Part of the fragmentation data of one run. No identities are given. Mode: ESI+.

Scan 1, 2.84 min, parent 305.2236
140.1443: 100%, 141.1438: 6%, 164.0690: 4%, 167.1042: 5%, 253.0682: 4%, 303.1864: 4%, 305.2202: 47%

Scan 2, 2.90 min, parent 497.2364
437.2366: 14%, 495.2416: 100%, 497.2383: 28%

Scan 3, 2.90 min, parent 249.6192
89.0586: 17%, 135.1644: 16%, 163.0361: 15%, 183.0754: 29%, 189.0445: 34%, 196.0858: 21%, 205.0916: 44%, 207.0549: 43%, 227.1040: 100%, 233.0691: 24%

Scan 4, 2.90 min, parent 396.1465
89.0627: 4%, 107.0470: 4%, 119.0508: 3%, 151.0750: 55%, 152.0810: 8%, 166.1224: 7%, 316.1914: 19%, 317.1941: 5%, 393.1899: 3%, 396.1483: 100%

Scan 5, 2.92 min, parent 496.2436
437.2343: 30%, 438.2437: 9%, 496.2456: 100%

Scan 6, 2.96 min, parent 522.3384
89.0600: 40%, 133.0857: 43%, 177.1111: 22%, 221.1385: 8%, 503.3069: 100%, 504.3092: 22%, 505.3100: 5%, 520.3333: 87%, 522.3392: 5%

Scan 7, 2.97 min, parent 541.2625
481.2597: 10%, 539.2679: 64%, 541.2603: 100%

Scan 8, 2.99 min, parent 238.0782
123.1148: 7%, 141.0206: 6%, 141.0506: 11%, 150.9885: 6%, 153.0544: 7%, 169.0425: 20%, 177.0514: 6%, 193.1556: 6%, 234.0809: 7%, 238.0806: 100%

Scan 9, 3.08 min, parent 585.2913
525.2882: 14%, 583.2924: 100%, 585.2935: 10%

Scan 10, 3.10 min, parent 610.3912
89.0597: 17%, 133.0856: 20%, 177.1119: 10%, 591.3592: 46%, 592.3613: 13%, 608.3857: 100%, 610.3901: 7%

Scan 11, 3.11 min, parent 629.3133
89.0610: 3%, 99.0427: 4%, 155.0692: 2%, 331.1848: 2%, 412.1852: 2%, 447.1593: 2%, 463.1786: 2%, 466.7303: 2%, 587.3262: 2%, 629.3163: 100%

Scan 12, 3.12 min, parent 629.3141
89.0605: 3%, 99.0429: 3%, 155.0655: 2%, 315.1613: 4%, 324.1515: 2%, 441.9225: 2%, 485.7386: 2%, 537.1921: 2%, 627.3214: 6%, 629.3148: 100%

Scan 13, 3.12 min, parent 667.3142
129.0582: 3%, 185.1091: 2%, 316.1903: 4%, 475.2273: 2%, 609.3045: 19%, 610.3201: 5%, 613.3463: 3%, 649.3900: 3%, 665.3434: 2%, 667.3170: 100%

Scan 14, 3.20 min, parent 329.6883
89.0597: 100%, 90.0634: 10%, 133.0841: 34%, 144.0779: 57%, 166.0896: 47%, 177.1109: 14%, 188.1039: 27%, 210.1179: 8%, 221.1371: 8%, 232.1296: 9%

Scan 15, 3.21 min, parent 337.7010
89.0606: 100%, 166.0892: 37%, 188.1022: 30%, 207.0536: 33%, 218.1002: 33%, 233.0683: 48%, 251.0802: 34%, 265.0984: 42%, 277.0984: 40%, 315.1536: 25%

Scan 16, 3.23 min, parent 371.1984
89.0594: 100%, 133.0845: 23%, 186.0814: 16%, 227.0755: 13%, 230.1115: 34%, 247.9320: 11%, 305.1602: 26%, 348.1562: 16%, 349.1743: 20%, 371.2002: 13%

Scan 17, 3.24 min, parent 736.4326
87.0456: 6%, 89.0607: 23%, 111.0417: 6%, 133.0854: 17%, 155.0689: 8%, 177.1061: 5%, 305.1592: 5%, 719.4060: 28%, 720.4038: 11%, 736.4325: 100%

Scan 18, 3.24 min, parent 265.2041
161.0964: 3%, 198.1570: 7%, 206.1709: 9%, 207.1613: 11%, 215.1772: 4%, 235.1749: 26%, 236.1864: 3%, 244.1802: 23%, 256.1997: 5%, 265.2035: 100%

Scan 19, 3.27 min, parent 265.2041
88.0747: 3%, 198.1569: 3%, 206.1725: 3%, 207.1628: 14%, 214.1731: 2%, 215.1760: 2%, 235.1741: 34%, 244.1824: 30%, 245.1803: 3%, 265.2038: 100%

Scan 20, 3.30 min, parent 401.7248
89.0573: 52%, 111.0457: 58%, 130.0661: 34%, 133.0871: 100%, 177.1138: 44%, 208.1021: 39%, 252.1321: 39%, 274.1414: 81%, 349.1746: 40%, 393.2140: 97%

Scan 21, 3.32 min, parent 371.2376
89.0598: 97%, 102.0681: 14%, 124.0807: 15%, 133.0858: 100%, 144.0772: 20%, 155.0990: 22%, 166.0900: 26%, 177.1118: 49%, 199.1269: 17%, 362.2216: 19%

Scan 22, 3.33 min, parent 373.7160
89.0598: 100%, 133.0857: 55%, 134.0898: 16%, 144.0765: 73%, 166.0903: 55%, 167.0927: 12%, 177.1117: 20%, 188.1051: 16%, 210.1186: 29%, 232.1328: 15%

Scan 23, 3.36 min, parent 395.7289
89.0602: 100%, 90.0612: 8%, 133.0854: 65%, 144.0773: 34%, 166.0895: 51%, 177.1113: 47%, 188.1033: 31%, 210.1151: 23%, 221.1381: 12%, 395.7298: 11%

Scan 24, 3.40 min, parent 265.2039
88.0760: 2%, 198.1564: 6%, 207.1644: 8%, 214.1666: 1%, 215.1780: 3%, 235.1762: 18%, 244.1807: 23%, 245.1860: 2%, 256.1959: 3%, 265.2040: 100%

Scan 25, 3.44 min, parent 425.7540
89.0602: 100%, 133.0868: 51%, 144.0772: 24%, 166.0918: 38%, 177.1114: 52%, 199.1267: 13%, 221.1380: 17%, 276.1559: 17%, 406.7559: 14%, 417.2430: 38%

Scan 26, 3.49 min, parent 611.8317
89.0597: 23%, 133.0858: 28%, 393.2094: 12%, 600.3357: 27%, 600.8369: 21%, 601.3427: 13%, 608.3171: 24%, 608.8246: 26%, 609.3280: 14%, 611.8294: 100%

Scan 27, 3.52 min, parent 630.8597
89.0598: 29%, 133.0867: 52%, 177.1115: 30%, 611.3571: 22%, 611.8587: 18%, 619.8738: 34%, 620.3724: 21%, 622.3484: 100%, 622.8505: 91%, 623.3516: 25%

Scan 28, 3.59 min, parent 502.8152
89.0596: 67%, 133.0857: 100%, 155.0991: 14%, 166.0909: 13%, 175.0964: 10%, 177.1120: 50%, 199.1272: 11%, 221.1383: 15%, 243.1528: 19%, 501.2573: 14%

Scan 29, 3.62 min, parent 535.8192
89.0598: 100%, 133.0855: 86%, 177.1115: 43%, 188.1010: 34%, 210.1172: 27%, 524.8287: 24%, 525.3350: 23%, 527.3048: 63%, 527.8072: 38%, 535.8187: 65%

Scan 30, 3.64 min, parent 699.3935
89.0590: 68%, 133.0856: 81%, 221.1370: 31%, 437.2379: 32%, 481.2641: 38%, 688.3927: 76%, 688.8940: 74%, 696.3693: 72%, 696.8960: 100%, 697.4016: 34%

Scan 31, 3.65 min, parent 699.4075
89.0600: 98%, 133.0856: 100%, 134.0889: 16%, 177.1137: 33%, 239.1497: 17%, 688.3939: 36%, 688.8862: 32%, 696.3705: 23%, 696.8918: 37%, 697.3938: 35%

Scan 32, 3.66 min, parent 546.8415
87.0425: 16%, 89.0598: 81%, 133.0858: 100%, 166.0892: 17%, 177.1125: 67%, 199.1241: 16%, 210.1176: 26%, 221.1377: 25%, 243.1508: 17%, 545.2858: 40%

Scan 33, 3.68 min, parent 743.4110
89.0603: 17%, 133.0874: 20%, 481.2625: 13%, 732.4192: 24%, 732.9124: 24%, 733.4178: 12%, 740.3981: 16%, 740.9165: 43%, 741.4252: 25%, 743.4077: 100%

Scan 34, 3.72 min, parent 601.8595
89.0598: 70%, 133.0852: 87%, 177.1122: 45%, 276.1575: 26%, 590.8729: 29%, 591.3734: 29%, 593.3431: 65%, 593.8507: 47%, 599.3794: 27%, 601.8569: 100%

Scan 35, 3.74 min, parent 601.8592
89.0596: 70%, 133.0850: 61%, 177.1126: 45%, 221.1388: 27%, 590.8649: 26%, 591.3736: 30%, 593.3440: 41%, 593.8427: 17%, 599.8806: 15%, 601.8578: 100%

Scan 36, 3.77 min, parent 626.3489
89.0602: 28%, 133.0856: 27%, 177.1116: 19%, 221.1415: 9%, 615.3611: 10%, 623.0317: 100%, 623.8694: 21%, 624.0347: 22%, 624.3755: 18%, 626.3502: 45%

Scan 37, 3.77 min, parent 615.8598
89.0599: 93%, 133.0855: 100%, 177.1123: 61%, 188.1023: 19%, 221.1376: 32%, 232.1300: 32%, 243.1535: 22%, 254.1422: 31%, 612.8872: 28%, 613.3803: 19%

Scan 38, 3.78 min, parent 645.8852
89.0596: 56%, 133.0855: 67%, 166.0914: 22%, 177.1129: 21%, 634.8915: 39%, 637.3696: 27%, 637.8763: 18%, 643.4112: 61%, 643.9100: 33%, 645.8860: 100%

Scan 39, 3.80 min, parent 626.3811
89.0598: 32%, 133.0867: 48%, 155.0992: 9%, 177.1128: 30%, 199.1239: 14%, 221.1383: 20%, 243.1519: 13%, 623.0306: 100%, 623.8690: 13%, 624.0320: 28%

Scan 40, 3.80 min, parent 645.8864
89.0597: 71%, 133.0852: 87%, 177.1133: 42%, 634.8942: 31%, 635.3936: 30%, 637.3753: 43%, 637.8723: 26%, 643.4079: 50%, 644.0161: 23%, 645.8821: 100%

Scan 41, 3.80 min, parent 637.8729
89.0594: 79%, 133.0857: 100%, 166.0901: 14%, 177.1123: 40%, 199.1244: 19%, 210.1188: 13%, 221.1375: 30%, 254.1456: 16%, 634.8994: 16%, 635.4139: 14%

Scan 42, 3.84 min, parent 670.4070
89.0593: 77%, 133.0849: 100%, 177.1130: 72%, 199.1269: 27%, 221.1377: 43%, 243.1492: 21%, 265.1665: 20%, 659.3828: 18%, 667.8948: 38%, 668.3928: 32%

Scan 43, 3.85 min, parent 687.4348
89.0600: 80%, 133.0855: 100%, 144.0764: 19%, 177.1129: 35%, 254.1384: 21%, 678.9138: 51%, 679.4244: 31%, 679.9149: 35%, 681.3934: 33%, 687.4359: 69%

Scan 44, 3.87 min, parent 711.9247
89.0590: 64%, 133.0847: 46%, 177.1102: 41%, 221.1361: 19%, 700.9344: 39%, 701.4402: 17%, 703.9147: 23%, 709.4460: 65%, 709.9481: 45%, 711.9241: 100%

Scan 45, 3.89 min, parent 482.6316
89.0596: 100%, 102.0667: 20%, 124.0811: 30%, 133.0855: 85%, 155.1005: 17%, 166.0903: 23%, 177.1130: 44%, 188.1069: 18%, 210.1167: 18%, 221.1375: 28%

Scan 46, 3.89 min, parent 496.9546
89.0596: 100%, 133.0857: 89%, 144.0766: 36%, 166.0910: 34%, 177.1132: 56%, 188.1032: 42%, 210.1201: 32%, 221.1389: 33%, 414.3372: 29%, 494.2994: 30%

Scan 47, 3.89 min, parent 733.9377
89.0609: 38%, 133.0855: 42%, 144.0793: 23%, 177.1096: 38%, 722.9436: 31%, 725.4308: 27%, 726.4380: 17%, 731.4584: 95%, 731.9685: 49%, 733.9418: 100%

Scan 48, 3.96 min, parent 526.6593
89.0601: 100%, 102.0683: 31%, 124.0818: 12%, 133.0856: 94%, 144.0769: 18%, 155.0980: 22%, 168.1095: 14%, 177.1121: 57%, 188.1030: 25%, 221.1368: 19%

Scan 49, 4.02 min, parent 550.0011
80.0545: 20%, 89.0599: 96%, 102.0687: 37%, 124.0825: 20%, 133.0856: 100%, 146.0936: 28%, 168.1071: 21%, 177.1101: 100%, 199.1235: 39%, 221.1410: 38%

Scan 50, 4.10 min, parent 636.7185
89.0596: 82%, 102.0673: 25%, 133.0858: 100%, 144.0784: 28%, 155.0983: 16%, 177.1125: 61%, 199.1343: 17%, 221.1380: 20%, 243.1511: 30%, 265.1680: 22%

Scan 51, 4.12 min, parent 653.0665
89.0588: 69%, 102.0666: 31%, 133.0858: 71%, 155.0975: 28%, 161.1164: 15%, 177.1134: 100%, 199.1301: 21%, 221.1373: 25%, 243.1520: 22%, 265.1676: 19%

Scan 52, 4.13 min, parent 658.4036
89.0609: 39%, 124.0789: 46%, 133.0864: 100%, 144.0830: 31%, 166.0942: 42%, 177.1129: 70%, 221.1385: 23%, 243.1508: 25%, 393.2236: 24%, 651.3954: 31%

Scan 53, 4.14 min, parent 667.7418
87.0398: 18%, 89.0602: 67%, 102.0697: 26%, 133.0854: 100%, 155.0996: 33%, 177.1119: 68%, 199.1285: 29%, 221.1385: 60%, 243.1533: 54%, 265.1670: 20%

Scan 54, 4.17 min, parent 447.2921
128.0668: 6%, 245.1436: 5%, 271.2041: 4%, 308.1143: 4%, 362.9746: 4%, 403.1511: 4%, 428.3149: 46%, 429.3160: 14%, 430.3354: 4%, 447.2956: 100%

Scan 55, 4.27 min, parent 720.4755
89.0583: 18%, 139.1118: 13%, 240.0996: 13%, 414.2493: 11%, 544.7972: 11%, 683.4164: 12%, 685.4273: 14%, 691.9213: 11%, 703.4651: 14%, 720.4788: 100%

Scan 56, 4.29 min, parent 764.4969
177.1114: 19%, 183.1360: 32%, 245.1459: 12%, 245.1768: 19%, 284.1322: 13%, 289.0877: 11%, 303.0371: 15%, 333.2278: 12%, 761.3824: 13%, 764.5000: 100%

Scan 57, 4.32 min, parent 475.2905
89.0615: 8%, 179.0546: 8%, 188.1000: 8%, 241.1522: 8%, 272.0605: 7%, 345.2185: 7%, 387.2508: 8%, 410.7267: 8%, 449.2327: 6%, 475.2895: 100%

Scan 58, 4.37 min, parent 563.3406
80.0536: 6%, 89.0583: 8%, 99.9858: 5%, 102.0683: 7%, 124.0826: 11%, 133.0847: 13%, 155.0959: 5%, 177.1114: 6%, 561.3360: 5%, 563.3429: 100%

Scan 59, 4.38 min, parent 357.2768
106.0479: 13%, 125.0973: 13%, 133.0990: 21%, 147.1212: 17%, 159.1168: 16%, 238.1346: 12%, 355.1683: 13%, 355.2130: 21%, 355.2639: 17%, 357.2816: 100%

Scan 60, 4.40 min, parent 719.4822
125.0929: 7%, 230.1472: 9%, 240.9767: 7%, 283.9532: 8%, 348.2516: 11%, 449.1586: 10%, 482.2025: 8%, 490.3384: 11%, 563.3367: 7%, 719.4832: 100%

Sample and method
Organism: Homo sapiens
Mass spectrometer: maXis impact HD
Preparation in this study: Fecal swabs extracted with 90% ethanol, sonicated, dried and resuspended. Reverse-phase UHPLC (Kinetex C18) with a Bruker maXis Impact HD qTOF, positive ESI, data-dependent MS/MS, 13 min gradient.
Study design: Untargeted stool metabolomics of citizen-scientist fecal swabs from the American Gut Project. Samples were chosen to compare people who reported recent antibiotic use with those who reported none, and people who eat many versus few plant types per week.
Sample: extract: 90% ethanol-water; material: stool (fecal swab); method: reverse-phase C18 LC-MS, maXis Impact HD qTOF
Project: American Gut Phase 1 - Metabolomics
